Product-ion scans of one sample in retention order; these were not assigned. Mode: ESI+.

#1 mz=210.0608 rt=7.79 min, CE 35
192.906 100
175.043 6

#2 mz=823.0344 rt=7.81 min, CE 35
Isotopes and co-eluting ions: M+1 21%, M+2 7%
790.675 100
638.661 66
786.317 29
813.649 17

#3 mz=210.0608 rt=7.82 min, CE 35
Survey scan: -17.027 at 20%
192.950 100
175.068 5

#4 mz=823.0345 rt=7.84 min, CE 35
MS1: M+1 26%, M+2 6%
706.312 100
726.703 67
584.359 61
806.053 48

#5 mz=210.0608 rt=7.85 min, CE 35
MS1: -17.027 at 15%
192.913 100
175.013 6

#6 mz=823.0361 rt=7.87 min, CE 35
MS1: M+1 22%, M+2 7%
672.359 100
790.140 100
698.709 34
570.866 27
578.211 20

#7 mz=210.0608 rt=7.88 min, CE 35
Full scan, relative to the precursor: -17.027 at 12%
192.915 100
174.981 5

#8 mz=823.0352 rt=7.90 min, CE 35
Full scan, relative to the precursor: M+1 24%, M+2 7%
778.019 100
350.114 57
621.204 52
563.247 15

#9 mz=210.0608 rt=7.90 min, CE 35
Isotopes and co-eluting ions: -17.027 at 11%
192.933 100
174.960 5

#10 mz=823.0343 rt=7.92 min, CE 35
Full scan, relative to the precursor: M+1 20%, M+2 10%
770.265 100
663.520 97
749.239 73
652.570 69
621.350 66
611.269 64
674.883 38
624.037 37
490.520 35
536.658 34

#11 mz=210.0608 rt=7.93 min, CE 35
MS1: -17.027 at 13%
192.912 100
175.068 6

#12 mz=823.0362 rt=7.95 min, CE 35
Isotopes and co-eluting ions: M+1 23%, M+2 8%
804.882 100
631.370 75
611.267 62
672.323 49
624.214 39
711.376 27
718.180 22
526.959 8

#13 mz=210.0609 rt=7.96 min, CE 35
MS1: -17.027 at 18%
192.891 100
175.041 6

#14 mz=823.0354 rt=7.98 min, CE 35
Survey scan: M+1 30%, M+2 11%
804.610 100
441.850 68
630.848 54
642.387 48

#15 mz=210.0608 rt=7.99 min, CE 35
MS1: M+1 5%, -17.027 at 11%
192.894 100
174.947 6

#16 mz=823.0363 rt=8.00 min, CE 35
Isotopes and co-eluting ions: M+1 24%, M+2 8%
630.699 100
705.541 50
806.017 49
787.624 30
794.855 26
445.005 10

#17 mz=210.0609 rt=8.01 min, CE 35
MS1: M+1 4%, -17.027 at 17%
192.928 100
175.030 5

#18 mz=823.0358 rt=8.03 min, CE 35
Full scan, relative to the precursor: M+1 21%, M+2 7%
692.895 100
274.102 82
778.689 48
735.068 20
538.226 19

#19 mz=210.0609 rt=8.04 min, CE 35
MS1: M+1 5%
192.950 100
175.034 6

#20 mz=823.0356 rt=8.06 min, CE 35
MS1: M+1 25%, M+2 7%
774.422 100
805.508 19
630.538 18
680.460 18
392.093 17
804.737 10
716.850 6

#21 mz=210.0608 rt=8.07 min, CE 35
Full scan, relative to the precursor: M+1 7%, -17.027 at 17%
192.908 100
175.003 6

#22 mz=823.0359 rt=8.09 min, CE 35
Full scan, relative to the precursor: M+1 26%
805.281 100
659.559 56
751.503 34
612.935 25
441.927 21
444.228 12
630.530 7

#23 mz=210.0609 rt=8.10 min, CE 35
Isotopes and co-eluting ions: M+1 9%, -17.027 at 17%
192.928 100
175.083 6

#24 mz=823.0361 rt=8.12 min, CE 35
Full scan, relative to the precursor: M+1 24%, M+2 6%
691.966 100
650.826 96
492.981 44
478.993 28
642.918 27
630.832 16
791.276 16

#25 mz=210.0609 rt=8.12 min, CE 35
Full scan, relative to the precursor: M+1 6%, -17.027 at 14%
192.916 100
175.028 6

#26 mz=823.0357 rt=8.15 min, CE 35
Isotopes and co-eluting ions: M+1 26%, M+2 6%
669.829 100
626.342 98
789.728 73
514.038 52
333.121 46
786.685 35
362.060 23

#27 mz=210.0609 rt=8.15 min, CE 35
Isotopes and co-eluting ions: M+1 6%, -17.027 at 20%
192.915 100
175.002 6

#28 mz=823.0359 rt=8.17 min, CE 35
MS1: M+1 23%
780.206 100
725.612 39
609.345 25
392.237 15
585.904 15

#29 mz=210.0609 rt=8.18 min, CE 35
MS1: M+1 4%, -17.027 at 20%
192.924 100
175.049 6

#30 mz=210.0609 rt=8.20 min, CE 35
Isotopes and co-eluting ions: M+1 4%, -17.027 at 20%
192.900 100
175.037 6

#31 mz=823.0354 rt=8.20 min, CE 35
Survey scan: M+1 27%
349.057 100
555.289 81
481.844 36
673.225 34

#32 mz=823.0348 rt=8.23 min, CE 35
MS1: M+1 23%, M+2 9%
786.872 100
639.018 82
535.814 62
474.104 30

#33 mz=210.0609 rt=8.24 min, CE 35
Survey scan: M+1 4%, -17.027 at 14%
192.912 100
174.958 5

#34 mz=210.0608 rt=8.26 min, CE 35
192.901 100
175.016 6

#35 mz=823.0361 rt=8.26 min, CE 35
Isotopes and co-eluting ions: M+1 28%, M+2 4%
789.897 100
628.069 94
690.364 85
630.941 54
444.152 40
453.419 30
645.365 28

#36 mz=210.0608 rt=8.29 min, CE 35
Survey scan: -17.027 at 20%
192.872 100
175.012 6

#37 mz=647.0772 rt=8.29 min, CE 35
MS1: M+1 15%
438.862 100
455.035 42
420.978 6
454.351 3
437.028 3
403.144 2
305.130 1
582.967 1
419.085 1

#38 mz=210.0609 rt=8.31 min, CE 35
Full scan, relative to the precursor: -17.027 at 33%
192.956 100
174.942 6

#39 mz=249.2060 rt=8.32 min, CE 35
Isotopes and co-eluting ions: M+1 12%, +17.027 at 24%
173.046 100
115.026 32
230.977 13
117.015 13
175.140 5
101.050 5
202.973 2
133.050 2
220.916 2
193.132 2

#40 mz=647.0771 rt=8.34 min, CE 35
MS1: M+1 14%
438.950 100
455.125 48
421.023 10
437.034 6
359.128 2
200.797 2
629.086 1
603.462 1
402.945 1

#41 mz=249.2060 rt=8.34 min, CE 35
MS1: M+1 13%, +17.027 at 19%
173.062 100
115.022 30
117.098 13
231.135 9
175.014 7
205.074 1
193.138 1
220.868 1
133.174 1

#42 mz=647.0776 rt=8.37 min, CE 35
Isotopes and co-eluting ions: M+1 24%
438.953 100
455.107 56
420.937 7
629.158 3
437.053 3
454.336 3
466.481 1
402.991 1
333.100 1
376.724 1

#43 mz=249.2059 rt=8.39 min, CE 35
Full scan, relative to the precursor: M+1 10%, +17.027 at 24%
173.057 100
115.010 36
117.030 12
231.075 9
101.011 6
175.114 6
205.083 2
191.217 2
132.953 2
221.033 2

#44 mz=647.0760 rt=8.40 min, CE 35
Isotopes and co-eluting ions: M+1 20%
439.072 100
455.019 63
420.982 6
631.025 2
411.068 2
437.065 1
403.326 1
419.161 1

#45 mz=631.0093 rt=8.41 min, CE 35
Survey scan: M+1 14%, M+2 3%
439.047 100
437.893 11
420.991 9
402.917 2
611.894 1

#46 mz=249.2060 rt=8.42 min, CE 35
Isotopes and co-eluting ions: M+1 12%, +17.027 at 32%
173.029 100
114.993 34
117.116 13
231.011 8
101.088 6
175.134 5
205.133 2
133.089 2
203.116 1

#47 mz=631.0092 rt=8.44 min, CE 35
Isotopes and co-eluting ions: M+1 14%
438.980 100
437.921 14
421.012 9
420.029 3
423.166 1
403.044 1
594.710 1

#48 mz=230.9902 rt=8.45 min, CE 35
213.089 100
159.049 57
169.027 54
185.045 53
202.076 26
203.239 21
115.071 16
195.230 16
187.151 15
87.970 15

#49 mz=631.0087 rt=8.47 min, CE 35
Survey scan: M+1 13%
438.961 100
437.990 15
421.068 10
496.944 2
420.447 2
613.658 1

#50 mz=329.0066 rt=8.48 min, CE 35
287.848 100
252.971 78
250.979 43
311.140 30
305.756 25
286.075 24
283.217 23
174.994 21
285.097 16
301.205 11

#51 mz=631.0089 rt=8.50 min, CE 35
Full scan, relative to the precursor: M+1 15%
439.029 100
437.924 14
420.976 12
403.049 2
333.055 1
422.724 1
496.700 1

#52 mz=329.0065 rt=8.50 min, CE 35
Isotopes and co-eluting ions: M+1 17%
287.939 100
252.924 80
311.217 26
250.882 21
286.115 19
175.029 16
285.050 15
305.870 14
283.156 13
187.224 10

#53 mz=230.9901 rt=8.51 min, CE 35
185.065 100
212.961 71
168.995 59
184.041 45
159.003 33
211.753 24
189.916 24
142.033 23
186.008 14
157.040 12

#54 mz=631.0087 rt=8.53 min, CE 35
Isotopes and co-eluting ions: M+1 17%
438.951 100
438.057 12
421.003 10
423.071 1
419.751 1

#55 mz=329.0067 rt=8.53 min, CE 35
288.053 100
252.972 85
310.682 36
251.051 32
285.078 21
175.069 19
286.083 17
177.124 12
305.731 11
187.140 10

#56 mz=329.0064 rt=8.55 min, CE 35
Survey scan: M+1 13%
287.916 100
252.936 62
250.981 35
283.163 30
311.224 30
285.042 25
175.096 19
305.891 15
310.225 13
238.840 12

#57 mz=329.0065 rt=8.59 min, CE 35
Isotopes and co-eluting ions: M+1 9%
287.996 100
252.872 65
251.120 50
283.176 28
310.945 25
285.012 19
305.807 17
175.050 14
286.108 14
301.131 12

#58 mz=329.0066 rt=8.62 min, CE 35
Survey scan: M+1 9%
287.997 100
252.876 75
250.853 40
310.843 25
284.980 24
175.160 14
305.898 12
286.074 9
301.107 8
283.133 8

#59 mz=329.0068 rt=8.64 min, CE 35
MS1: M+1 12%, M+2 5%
287.897 100
252.947 76
251.021 63
283.098 48
310.798 36
285.016 35
286.188 32
175.064 23
305.895 17
187.211 15

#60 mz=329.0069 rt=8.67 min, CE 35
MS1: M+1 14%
287.986 100
252.997 91
251.020 48
284.923 37
311.124 37
283.043 24
285.870 20
176.907 18
305.979 18
310.252 17

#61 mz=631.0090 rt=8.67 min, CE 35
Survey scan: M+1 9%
439.102 100
421.052 12
438.274 10
420.049 3
423.074 3
566.124 2
454.910 2
496.682 2
372.203 2
445.478 2

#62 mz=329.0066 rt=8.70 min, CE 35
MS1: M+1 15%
287.890 100
252.876 94
311.032 56
250.946 48
283.198 26
285.130 22
286.074 19
175.049 16
187.203 14
284.228 11

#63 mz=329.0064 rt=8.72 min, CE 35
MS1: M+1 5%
288.031 100
253.039 88
311.067 38
283.016 35
251.034 26
175.001 16
284.943 15
187.112 11
269.015 11
305.987 9

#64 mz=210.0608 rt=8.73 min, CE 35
192.902 100
174.973 6

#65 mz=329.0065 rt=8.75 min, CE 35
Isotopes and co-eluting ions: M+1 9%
252.892 100
288.030 96
250.918 53
283.181 32
311.098 29
285.095 25
286.127 20
175.032 16
187.141 16
305.700 15

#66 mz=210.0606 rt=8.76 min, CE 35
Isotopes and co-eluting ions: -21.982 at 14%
192.908 100
175.013 6

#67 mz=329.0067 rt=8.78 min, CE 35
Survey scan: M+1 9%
253.003 100
288.016 96
310.781 48
305.754 43
250.975 38
285.004 38
283.214 26
174.911 25
286.052 22
301.002 18

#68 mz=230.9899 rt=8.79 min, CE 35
185.038 100
189.062 39
189.980 38
159.136 37
213.022 33
212.043 22
203.066 19
183.973 15
187.126 15
169.086 13

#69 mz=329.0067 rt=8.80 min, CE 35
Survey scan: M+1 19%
287.831 100
252.971 74
250.910 36
283.131 35
284.976 33
311.197 25
286.040 16
174.914 10
268.978 9
300.278 7

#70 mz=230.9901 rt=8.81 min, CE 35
212.947 100
185.040 56
190.043 40
143.169 32
169.093 25
159.048 20
208.054 19
187.068 19
203.106 17
175.080 16

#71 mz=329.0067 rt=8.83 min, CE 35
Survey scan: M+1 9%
287.883 100
252.967 100
250.941 57
311.094 39
284.847 37
286.000 31
305.847 19
283.079 17
300.778 15
175.092 14

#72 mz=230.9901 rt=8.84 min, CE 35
185.068 100
213.080 69
189.891 48
169.069 48
159.077 42
202.935 23
143.126 19
187.050 17
202.190 13
199.140 10

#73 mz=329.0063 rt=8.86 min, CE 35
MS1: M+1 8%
252.863 100
288.008 98
251.069 64
311.149 46
284.995 35
282.819 31
286.114 21
175.088 19
310.267 17
187.238 12

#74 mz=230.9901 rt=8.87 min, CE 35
184.976 100
213.088 50
189.949 45
168.996 25
203.066 24
212.207 21
186.996 20
183.893 18
115.004 16
171.161 15

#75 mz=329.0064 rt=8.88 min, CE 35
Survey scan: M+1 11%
287.936 100
252.972 89
250.986 38
283.075 34
311.042 25
286.088 21
285.148 20
305.804 17
284.198 17
269.007 16

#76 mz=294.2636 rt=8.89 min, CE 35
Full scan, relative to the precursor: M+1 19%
249.076 100
248.050 9
275.998 3
173.028 2
203.934 2
265.977 2
277.031 2
233.171 1
230.090 1
251.054 1

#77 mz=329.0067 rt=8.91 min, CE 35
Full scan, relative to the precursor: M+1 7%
253.013 100
288.097 53
251.060 53
283.061 38
284.951 34
311.156 23
175.004 21
268.980 18
310.217 14
305.837 12

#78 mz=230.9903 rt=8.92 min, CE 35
213.180 100
190.018 97
185.135 85
184.152 64
158.960 63
168.928 42
187.013 29
203.146 26
216.032 25
157.125 19

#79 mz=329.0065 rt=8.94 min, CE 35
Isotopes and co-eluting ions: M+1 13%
252.964 100
287.973 83
250.906 58
285.044 40
311.120 36
283.242 27
175.066 22
269.012 21
285.999 21
282.340 14

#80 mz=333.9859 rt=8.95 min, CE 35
287.139 100
315.363 76
316.135 47
261.994 34
238.034 34
290.076 29
284.311 23
272.191 22
151.200 21
287.994 19

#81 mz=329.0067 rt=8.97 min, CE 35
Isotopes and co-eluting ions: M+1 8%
253.007 100
287.976 96
250.978 61
283.217 31
175.071 22
285.124 21
311.264 19
305.834 17
286.192 14
187.078 12

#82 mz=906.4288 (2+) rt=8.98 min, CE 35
812.694 100
838.220 89
529.079 56
713.896 47
887.387 26
428.806 18
325.218 14
548.960 13
375.492 9
771.781 9

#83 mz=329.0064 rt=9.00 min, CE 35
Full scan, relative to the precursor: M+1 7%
288.007 100
252.889 73
251.051 40
283.093 33
311.254 21
285.931 18
269.174 18
175.062 17
285.105 17
305.737 15

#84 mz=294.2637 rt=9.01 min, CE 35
249.042 100
173.058 2
276.065 2
204.033 1

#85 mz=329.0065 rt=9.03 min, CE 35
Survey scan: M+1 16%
252.946 100
287.956 81
251.032 48
174.945 35
311.107 33
286.036 24
285.077 22
269.012 20
310.140 17
283.332 16

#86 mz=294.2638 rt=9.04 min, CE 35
249.117 100
247.993 6
275.939 2
173.070 2
251.103 1

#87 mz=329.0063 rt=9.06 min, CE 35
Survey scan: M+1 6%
287.978 100
252.886 94
250.966 57
285.113 41
286.080 39
283.029 39
311.090 36
175.091 21
268.930 19
293.079 13

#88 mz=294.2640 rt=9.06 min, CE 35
249.072 100
248.135 13
275.947 6
204.012 3
250.118 3
266.002 2
173.208 2
246.902 2
276.913 2
233.099 1

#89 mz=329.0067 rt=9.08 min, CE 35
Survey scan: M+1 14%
287.833 100
252.916 82
250.964 46
311.027 45
283.144 35
285.192 21
266.943 20
286.202 18
175.157 14
305.242 13

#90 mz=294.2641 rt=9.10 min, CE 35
249.050 100
173.033 3
275.948 2
266.044 1
203.958 1
277.098 1

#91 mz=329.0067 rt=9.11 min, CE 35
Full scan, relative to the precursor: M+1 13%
287.920 100
252.940 98
250.974 55
283.179 50
311.232 31
175.079 23
305.876 20
285.304 18
301.080 16
293.099 15

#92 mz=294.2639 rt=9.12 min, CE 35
249.015 100
276.009 4
173.118 2
204.085 2
232.015 1
232.959 1
266.125 1

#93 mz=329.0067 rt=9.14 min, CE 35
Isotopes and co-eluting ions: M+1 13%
252.971 100
287.999 100
282.944 40
250.995 35
285.058 28
311.178 22
175.115 21
187.059 15
305.904 13
286.031 13

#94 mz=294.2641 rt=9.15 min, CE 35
249.102 100
275.900 3
173.206 3
204.011 2
253.156 1
265.826 1
250.025 1
232.150 1

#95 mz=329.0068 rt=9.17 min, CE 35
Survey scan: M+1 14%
253.019 100
287.930 80
250.842 40
284.975 30
283.006 29
268.976 21
175.025 20
311.155 19
310.224 14
187.140 12

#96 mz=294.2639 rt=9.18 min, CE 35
249.021 100
173.017 3
276.006 3

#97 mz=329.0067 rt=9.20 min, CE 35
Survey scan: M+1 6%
288.068 100
253.000 78
251.086 46
311.087 44
283.067 32
176.998 20
268.960 19
284.987 16
301.122 16
299.190 13

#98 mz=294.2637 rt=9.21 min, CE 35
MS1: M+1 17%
249.026 100
173.020 3
276.003 2
203.999 1
249.976 1

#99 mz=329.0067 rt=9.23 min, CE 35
287.997 100
252.945 84
311.151 46
250.933 43
283.259 32
285.183 23
177.012 20
174.940 15
286.026 15
310.232 14

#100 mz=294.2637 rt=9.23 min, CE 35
249.049 100
172.976 2
276.953 2
276.031 2
249.989 1
232.978 1
204.100 1

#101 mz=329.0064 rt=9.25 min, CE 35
253.023 100
287.835 79
311.052 29
251.060 28
283.161 26
284.858 24
175.023 17
299.037 14
286.159 12
310.155 10

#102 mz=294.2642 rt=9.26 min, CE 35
249.057 100
275.977 3
173.161 2
266.185 1

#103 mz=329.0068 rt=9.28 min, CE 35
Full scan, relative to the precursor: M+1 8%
252.957 100
288.085 73
251.061 45
311.170 38
285.044 24
187.222 24
268.958 21
283.083 21
286.023 17
175.131 13

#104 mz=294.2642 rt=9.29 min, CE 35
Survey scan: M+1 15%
249.083 100
173.087 2
276.078 1

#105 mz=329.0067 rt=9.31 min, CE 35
252.914 100
287.893 71
251.039 42
283.155 34
285.113 28
311.150 22
269.024 17
174.867 16
305.880 13
293.055 11

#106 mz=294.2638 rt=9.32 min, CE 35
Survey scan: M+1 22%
249.115 100
173.142 2
276.167 2
206.108 1

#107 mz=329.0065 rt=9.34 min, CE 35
252.906 100
287.846 95
311.045 51
251.057 51
283.004 45
285.018 36
286.010 21
175.044 20
268.849 20
177.044 17

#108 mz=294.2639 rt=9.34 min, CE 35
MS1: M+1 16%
249.033 100
173.070 2
275.997 1
204.027 1

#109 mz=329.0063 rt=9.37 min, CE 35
253.012 100
288.029 83
310.751 42
250.980 41
283.227 21
285.024 20
268.969 20
175.049 16
177.022 13
287.069 12

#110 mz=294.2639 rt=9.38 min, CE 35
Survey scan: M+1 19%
249.005 100
276.046 2
173.116 2
250.008 2
203.170 1

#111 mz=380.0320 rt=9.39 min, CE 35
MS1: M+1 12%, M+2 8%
311.980 100
311.288 11
336.029 4
310.054 2

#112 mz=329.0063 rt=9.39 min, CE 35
252.983 100
287.995 88
285.120 52
250.948 48
311.175 47
268.915 29
310.237 23
283.142 22
175.096 20
305.967 19

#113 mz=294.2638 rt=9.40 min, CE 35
249.070 100
248.154 8
173.074 3
203.865 2
276.069 2
251.190 2
250.070 2
265.964 1
277.036 1
231.999 1

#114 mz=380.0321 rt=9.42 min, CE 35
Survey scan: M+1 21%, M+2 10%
312.035 100
311.267 20
310.244 5
336.039 4

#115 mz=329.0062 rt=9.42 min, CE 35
253.036 100
287.989 92
251.031 65
285.052 40
283.203 39
311.192 34
268.889 29
285.986 20
299.018 19
175.014 14

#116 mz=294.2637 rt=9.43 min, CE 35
249.128 100
276.026 3
172.930 3
204.036 1
231.000 1

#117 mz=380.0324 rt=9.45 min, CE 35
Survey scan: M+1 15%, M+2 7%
311.930 100
335.979 4
310.116 2

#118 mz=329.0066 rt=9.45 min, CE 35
252.976 100
288.103 85
251.026 43
286.082 34
283.265 30
311.194 29
175.024 24
268.997 24
285.287 19
310.132 16

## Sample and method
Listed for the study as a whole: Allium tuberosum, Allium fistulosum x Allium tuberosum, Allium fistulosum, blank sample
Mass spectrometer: LTQ-FT (Thermo Fisher Scientific)
Sample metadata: cultivar: Kinumidori; tissue: leaf; organism: Allium tuberosum
Dataset: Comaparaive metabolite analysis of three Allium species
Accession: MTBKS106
